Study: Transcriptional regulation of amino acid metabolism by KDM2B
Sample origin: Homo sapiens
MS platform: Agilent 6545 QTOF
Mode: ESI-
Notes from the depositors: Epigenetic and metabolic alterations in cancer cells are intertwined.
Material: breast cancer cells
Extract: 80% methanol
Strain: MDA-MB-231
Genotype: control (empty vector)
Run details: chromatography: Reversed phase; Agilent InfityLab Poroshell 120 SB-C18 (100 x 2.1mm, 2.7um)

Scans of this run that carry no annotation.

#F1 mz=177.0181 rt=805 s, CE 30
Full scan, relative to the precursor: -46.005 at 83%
113.0007 999
92.9945 949
132.0117 779
69.9077 569
177.0195 479
131.0137 454
102.0036 186
78.9574 169
115.0190 160
130.0153 149
145.0285 136
148.9547 135
147.0083 125
95.0826 102
54.0059 94

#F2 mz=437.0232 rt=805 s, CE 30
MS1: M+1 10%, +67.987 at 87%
272.9967 999
293.0027 734
313.0104 452
266.9880 404
336.9919 347
356.9986 232
376.9809 191
290.9868 171
332.9735 161
252.9900 158
294.9820 135
225.1028 120
80.0432 116
128.8990 109
158.8222 109
117.8672 107
54.0831 93

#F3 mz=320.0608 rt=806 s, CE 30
175.0193 999
302.0491 911
174.0217 875
188.0388 664
278.9809 543
189.0364 483
254.9865 439
300.9926 427
260.9957 372
281.0017 372
131.0123 371
298.9918 354
288.0385 308
238.9923 288
204.9881 279
303.0437 272
232.9824 271
236.9969 252
216.9904 239
252.9900 237
130.0167 216
276.0550 206

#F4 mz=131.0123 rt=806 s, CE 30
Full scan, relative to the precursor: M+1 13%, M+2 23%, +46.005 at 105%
72.1589 999
69.2980 662
83.5630 624

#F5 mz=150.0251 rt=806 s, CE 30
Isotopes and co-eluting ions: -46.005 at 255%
105.0158 999
131.0126 588
104.0199 542
130.0165 492
129.0198 112
70.9471 96
67.9698 61

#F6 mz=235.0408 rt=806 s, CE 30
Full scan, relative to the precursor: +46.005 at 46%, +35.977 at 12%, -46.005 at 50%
102.9998 999
218.0310 489
214.9941 299
189.0365 291
217.0334 280
102.0036 175
159.0065 148
194.9862 148
188.0394 114
174.0221 112
104.0196 104
131.0123 102
191.0141 80
150.9999 75
170.9857 63
89.0034 61
166.9917 51
173.0248 46
216.0356 46
100.9112 43
101.0123 41
133.0440 39

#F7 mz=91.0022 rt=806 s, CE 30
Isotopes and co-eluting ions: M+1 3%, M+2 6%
70.4357 999
54.5903 572
87.0059 561
56.8227 532
85.9684 475
81.8277 468
54.7829 459

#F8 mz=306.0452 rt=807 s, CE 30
175.0191 999
174.0241 946
288.0336 604
289.0329 290
287.0394 273
266.9866 267
131.0119 253
262.0385 204
130.0164 177
244.0286 145
173.0268 129
263.0350 84
264.9918 78
216.9874 67
244.9830 65
284.9979 58
261.0437 58
243.0308 55
246.9994 48
306.0481 40
218.0310 38

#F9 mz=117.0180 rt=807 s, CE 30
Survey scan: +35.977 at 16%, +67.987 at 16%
73.0277 999
71.8749 436
99.9243 335
69.3457 250
99.6492 231
114.3562 230

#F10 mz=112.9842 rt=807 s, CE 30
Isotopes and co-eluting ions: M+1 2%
68.9942 999
112.9848 61
71.5167 47

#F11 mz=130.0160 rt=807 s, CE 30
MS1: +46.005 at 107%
69.8651 999
83.1875 270
94.5344 269
77.5808 269
69.7312 265
54.5892 250
61.9404 239

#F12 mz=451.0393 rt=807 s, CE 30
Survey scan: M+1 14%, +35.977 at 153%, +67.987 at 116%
287.0132 999
306.9796 765
326.9870 535
390.9804 436
267.0045 414
281.0017 209
410.9952 203
246.9994 200
330.9770 163
344.9819 155
346.9902 154
278.9842 148
430.9788 143
350.9911 138
366.9855 135
79.0787 117
93.0900 117
104.8924 115
370.9991 110

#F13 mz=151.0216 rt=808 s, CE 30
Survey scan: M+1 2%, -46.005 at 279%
105.0157 999
131.0122 534
104.0196 172
130.0167 96
136.9305 57
72.9172 52

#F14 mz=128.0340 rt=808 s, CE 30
70.0571 999
128.0344 771
97.7226 559
77.2842 384
110.4031 352
57.3397 339

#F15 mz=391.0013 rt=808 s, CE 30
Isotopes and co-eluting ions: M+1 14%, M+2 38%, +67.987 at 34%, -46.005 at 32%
266.9872 999
286.9924 654
350.9882 338
330.9827 287
290.9915 195
370.9923 152
304.9845 146
264.9924 108
280.9838 102
302.9837 83
244.9830 68
217.2393 60
130.0265 54
72.9520 53
205.8510 51

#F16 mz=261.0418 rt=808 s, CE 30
130.0166 999
131.0123 621
218.0308 268
129.0198 246
217.0358 169
261.0432 93
243.0305 88
244.0288 77
219.0269 35

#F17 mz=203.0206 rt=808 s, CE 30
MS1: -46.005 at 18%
158.0108 999
157.0152 331
130.0166 197
129.0198 65

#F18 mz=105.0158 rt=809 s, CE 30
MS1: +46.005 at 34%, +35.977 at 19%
71.9674 999
94.9060 994
61.9978 977
65.0639 904
88.9453 866
66.0262 798
55.0488 796
105.0169 795
56.0581 728
67.0569 725

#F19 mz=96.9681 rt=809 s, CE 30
78.9574 999
79.9557 84

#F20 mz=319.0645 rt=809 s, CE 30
278.9844 999
174.0242 874
298.9955 703
259.0007 562
175.0194 519
188.0394 443
232.9857 433
301.0521 408
302.0504 340
182.9879 323
130.0167 319
288.0385 304
238.9923 251
173.0270 251
214.9942 247
287.0396 245
204.9909 237
254.9865 234
270.9797 222
194.9888 211
258.0454 206
290.9868 202

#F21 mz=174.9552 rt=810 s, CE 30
146.9592 999
174.9553 113
118.9647 111
160.9759 101
154.9915 46
70.9102 33

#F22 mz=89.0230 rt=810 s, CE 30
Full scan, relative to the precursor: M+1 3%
89.0233 999
71.6920 114
60.1532 61
62.8775 61
59.0125 61
73.2092 53

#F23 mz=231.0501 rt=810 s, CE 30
231.0515 999
210.9993 82
87.0052 67
86.0085 57
190.9915 55
99.9243 50
115.9193 31
101.0209 28
186.9315 20
142.9910 18
166.9917 17
213.0402 15
182.9879 14
197.7818 14

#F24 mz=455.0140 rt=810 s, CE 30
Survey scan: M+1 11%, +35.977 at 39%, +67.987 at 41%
310.9917 999
290.9864 803
331.0000 622
70.0071 399
374.9893 265
354.9854 255
304.9845 112
414.9834 109
328.9814 97
311.9938 87
55.0837 80
322.8540 77
296.7972 77
145.8637 75
269.7359 74

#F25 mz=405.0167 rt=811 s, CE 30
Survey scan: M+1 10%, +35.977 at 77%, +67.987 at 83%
281.0017 999
260.9948 969
364.9866 628
324.9940 389
254.9865 273
278.9842 240
240.9918 224
304.9895 213
384.9931 201
344.9819 200
301.0125 185
316.9871 154
284.9796 149
228.9901 121
298.9918 121
95.0878 115
231.0049 114
317.1210 113
399.2863 108
112.9837 104
296.7003 101
115.9087 97

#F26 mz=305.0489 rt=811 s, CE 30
174.0243 999
287.0393 602
175.0193 510
288.0339 448
173.0271 441
264.9911 225
244.9827 163
130.0154 150
262.0381 140
131.0122 131
284.9959 107
261.0392 106
244.0286 93
286.0412 90
216.9903 89
243.0308 80
218.0310 50
129.0198 47
220.9830 42
181.0084 34
154.9915 33

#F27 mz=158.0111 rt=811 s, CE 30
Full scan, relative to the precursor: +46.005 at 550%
131.0122 999
130.0166 961
158.0108 186
114.9874 85
129.0198 83
92.9947 70
102.9878 56
86.9921 44
105.0158 36

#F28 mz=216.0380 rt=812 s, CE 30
216.0385 999
86.0085 130
199.0224 75
171.0305 61
85.0125 34
143.0348 31
87.0052 29
133.0091 27
198.0274 27
197.0032 24
194.9862 16
153.0157 16
129.0198 15
130.0153 12
148.1784 11

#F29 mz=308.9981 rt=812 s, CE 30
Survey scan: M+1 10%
204.9880 999
224.9968 430
288.9884 400
268.9853 255
308.9944 237
192.9874 163
219.0269 145
248.9960 118
218.0311 111
245.0012 109
242.9877 94
290.0334 84
131.0123 80
263.0352 76
123.8446 69
206.8378 66
83.9965 63

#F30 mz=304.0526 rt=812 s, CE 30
174.0242 999
173.0270 759
287.0395 707
286.0410 444
264.9916 284
244.9814 222
130.0169 194
175.0193 180
282.9824 151
243.0308 151
216.9904 136
261.0437 127
284.9979 123
172.0296 89
129.0198 76
260.0424 71
220.9830 66
242.0349 63
144.0314 60
198.9984 55
131.0123 53
218.0311 50

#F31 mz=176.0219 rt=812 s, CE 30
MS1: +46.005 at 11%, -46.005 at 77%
146.9607 999
92.9947 168
113.0007 137
118.9649 125
160.9758 102
147.9630 84
131.0137 84
130.0167 80
176.0207 76
154.9915 44
78.9574 37
65.8971 31

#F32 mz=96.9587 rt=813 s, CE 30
96.9584 999
78.9574 732
69.8107 98
79.9557 58

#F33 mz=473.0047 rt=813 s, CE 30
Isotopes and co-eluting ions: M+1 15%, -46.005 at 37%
328.9807 999
348.9908 602
368.9942 156
352.9829 111
372.9931 88
432.9886 74
279.0284 71
305.0047 65
364.9932 64
392.9826 62
101.9236 55

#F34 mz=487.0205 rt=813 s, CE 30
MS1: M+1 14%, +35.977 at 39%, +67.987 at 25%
322.9911 999
342.9975 578
302.9878 338
363.0042 231
316.9818 128
323.9960 95
446.9927 84
75.0438 76
406.9863 75
73.0277 70
340.9875 65
183.2041 60
105.0546 60
366.9789 59
245.1140 55

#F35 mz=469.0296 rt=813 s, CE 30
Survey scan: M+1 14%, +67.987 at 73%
305.0042 999
69.9492 657
284.9979 471
325.0051 424
316.9818 302
278.9842 289
344.9758 248
428.9998 197
348.9913 173
388.9935 155
368.9875 146
294.9820 127
328.9871 124
232.2790 124
84.9791 116
283.0005 107
92.0937 92

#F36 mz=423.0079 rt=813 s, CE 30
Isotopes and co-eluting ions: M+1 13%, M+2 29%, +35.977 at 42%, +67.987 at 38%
298.9915 999
278.9884 639
318.9987 225
362.9911 175
342.9790 146
316.9818 124
382.9947 117
266.9838 110
322.9971 92
248.9960 83
402.9821 74
314.9841 73
72.9916 69
142.0823 59
59.8978 54

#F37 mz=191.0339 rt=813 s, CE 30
102.9472 999
146.9373 370
58.9932 289
130.0167 145
105.0158 105
170.9858 96
87.9240 90
111.0075 61
103.9190 54
145.0119 46
129.0198 43
142.9926 40
131.0123 36
133.0105 36
127.0168 34

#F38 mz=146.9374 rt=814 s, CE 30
103.3128 999
72.9526 952
118.2176 804
99.5493 803
74.6195 750
50.0415 728
77.4572 727
58.0211 720

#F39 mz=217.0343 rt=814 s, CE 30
217.0329 999
172.0274 73
87.0052 68
86.0085 64
200.0197 42
171.0302 28
144.0309 26
199.0220 23
130.0167 11
152.9959 7
143.0348 7
197.0032 7
176.9949 6
85.0125 5

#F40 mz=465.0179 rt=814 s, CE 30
300.9927 999
320.9967 857
338.9896 643
340.9875 636
364.9866 542
281.0196 538
404.9845 538
261.0157 512
424.9997 489
318.9771 413
384.9931 396
311.2217 351
72.9526 333
360.9921 298

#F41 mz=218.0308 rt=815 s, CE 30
218.0311 999
87.0051 67
172.0274 48
173.0244 44
86.0085 26
200.0198 24
144.0313 19
201.0159 17
145.0285 16
131.0123 8
66.9991 5

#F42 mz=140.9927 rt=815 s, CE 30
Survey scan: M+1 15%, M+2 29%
69.5796 999
65.6331 129
90.5950 110
59.6021 109
116.8063 109
79.2624 109
113.1365 107
66.3172 106
88.3019 102

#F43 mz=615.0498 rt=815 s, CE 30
411.0031 999
490.9962 877
451.0266 651
470.9901 614
431.0127 573
603.7271 493
452.9315 415

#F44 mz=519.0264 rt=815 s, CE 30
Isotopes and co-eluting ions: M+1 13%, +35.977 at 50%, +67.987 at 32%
334.9939 999
354.9981 831
375.0031 436
314.9894 400
328.9814 212
398.9837 163
72.9550 118
254.9865 117
456.0470 107
458.9894 105
414.9834 105
196.2266 100
61.9150 96
54.9401 94
67.0038 91

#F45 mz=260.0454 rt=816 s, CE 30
130.0167 999
129.0198 602
131.0123 280
217.0358 280
243.0308 135
218.0309 107
216.0386 102
260.0461 67
242.0346 57
128.0235 48

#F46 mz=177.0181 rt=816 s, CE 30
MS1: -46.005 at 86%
92.9939 999
113.0009 998
132.0122 693
131.0136 510
177.0172 329
130.0167 200
158.9247 136
141.8673 135
145.0285 114
52.9477 114
87.9746 112

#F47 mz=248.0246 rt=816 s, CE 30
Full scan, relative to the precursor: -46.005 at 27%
202.0195 999
218.0308 929
174.0241 905
203.0147 678
219.0262 595
175.0192 535
201.0220 251
228.9895 246
131.0124 240
173.0272 221
220.0283 206
217.0352 203
130.0153 149
102.0036 106
226.9951 97
221.0235 91
102.9997 85
209.0018 70
176.9971 70
140.9946 57
231.0516 53
156.0123 52

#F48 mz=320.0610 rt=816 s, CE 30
174.0238 999
302.0513 976
175.0198 893
188.0394 586
189.0364 557
298.9918 551
69.9050 539
278.9886 530
254.9865 519
260.9957 404
301.0521 332
240.9882 323
303.0487 320
258.9995 305
281.0062 279
232.9824 274
238.9923 274
204.9881 205
288.0339 202
131.0123 194
130.0167 191
276.0550 185

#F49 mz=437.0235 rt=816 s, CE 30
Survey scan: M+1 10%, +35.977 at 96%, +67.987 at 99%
272.9962 999
293.0030 754
266.9880 395
376.9878 379
396.9880 365
336.9919 356
313.0051 331
332.9793 318
356.9794 266
290.9868 221
316.9818 161
416.9792 157
304.9845 145
252.9862 123
296.9816 114
339.8377 110
108.9898 110
62.0371 107
367.8673 99

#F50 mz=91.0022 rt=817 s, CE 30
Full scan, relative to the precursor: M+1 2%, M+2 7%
72.1577 999
63.3335 906
52.4902 817
85.0876 790
77.8199 777

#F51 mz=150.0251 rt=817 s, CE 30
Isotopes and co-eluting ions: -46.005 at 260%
105.0158 999
131.0125 772
104.0194 534
69.8949 460
130.0152 365
106.9888 89
68.9943 74

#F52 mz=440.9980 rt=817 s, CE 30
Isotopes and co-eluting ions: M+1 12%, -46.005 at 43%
316.9806 999
340.9875 227
336.9919 215
380.9836 172
266.9838 158
360.9921 111
400.9868 102
420.9977 78
314.9841 75
294.9772 74
352.9829 68
304.7270 62
299.7582 60
350.0015 56
58.0207 54

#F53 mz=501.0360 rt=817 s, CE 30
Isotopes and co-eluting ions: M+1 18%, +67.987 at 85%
317.0032 999
337.0121 844
296.9963 671
356.9794 638
290.9868 335
70.9482 325
328.9814 286
420.9977 201
376.9809 189
400.9868 182
348.9851 167
227.2450 161
460.9919 160
440.9855 154
415.9393 145
216.2224 142

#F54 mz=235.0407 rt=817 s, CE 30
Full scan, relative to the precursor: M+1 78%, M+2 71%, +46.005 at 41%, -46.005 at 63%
102.9997 999
218.0307 561
217.0332 363
189.0361 336
214.9940 314
194.9857 200
159.0081 169
102.0036 167
188.0394 149
174.0221 131
89.0042 106
131.0123 87
150.9999 85
158.0108 70
104.0196 68
105.0158 67
170.9879 66
216.0386 60
173.0270 50
175.0193 45
130.0153 40
223.7507 40

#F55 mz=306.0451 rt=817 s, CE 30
175.0191 999
174.0241 836
288.0334 614
131.0122 227
287.0388 209
289.0324 209
266.9867 205
262.0378 168
130.0167 144
244.0291 137
173.0267 125
263.0344 86
244.9830 65
216.9904 57
264.9883 56
261.0437 48
243.0308 40
219.0269 34
218.0310 32
306.0431 32

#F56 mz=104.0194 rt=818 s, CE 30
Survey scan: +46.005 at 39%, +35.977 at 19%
70.4217 999
52.1914 322
100.4838 281
61.4449 277

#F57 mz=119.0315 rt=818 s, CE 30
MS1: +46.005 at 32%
81.9063 999
72.9508 997
74.9169 997
59.8876 992
75.8882 992
70.9516 979
82.0500 966
57.8918 948
55.0271 946
62.9992 942
87.1223 926
101.0200 884
63.9780 879
68.9019 854
97.0798 804
58.9725 799

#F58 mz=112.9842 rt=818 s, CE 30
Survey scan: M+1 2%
68.9943 999
70.9760 85
112.9837 52
95.9734 30

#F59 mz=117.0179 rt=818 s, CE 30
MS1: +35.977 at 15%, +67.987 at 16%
73.0278 999
79.9936 211
99.9243 209
84.0461 192

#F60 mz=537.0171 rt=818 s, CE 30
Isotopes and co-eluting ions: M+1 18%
352.9815 999
372.9912 758
392.9964 471
69.9921 239
322.9916 136
436.1334 101
302.9887 94
75.0999 87
146.8849 81

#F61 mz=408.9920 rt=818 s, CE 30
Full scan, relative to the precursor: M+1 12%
304.9833 999
328.9824 331
408.9951 182
348.9913 159
388.9862 135
368.9808 115
340.9875 98
146.9863 77
252.9862 67
140.9629 63
260.8997 63
329.8945 62
128.9976 61
283.8377 60
282.9779 59
276.9927 56
127.9644 54

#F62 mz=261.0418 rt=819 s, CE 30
130.0166 999
131.0123 636
218.0308 259
129.0198 256
217.0357 171
243.0309 96
261.0430 96
244.0289 76
219.0256 34

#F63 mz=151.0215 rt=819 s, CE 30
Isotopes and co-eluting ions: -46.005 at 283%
105.0158 999
131.0122 593
130.0153 200
104.0196 171
122.9514 93
114.1095 68
62.0330 62
115.9904 61
100.8516 52
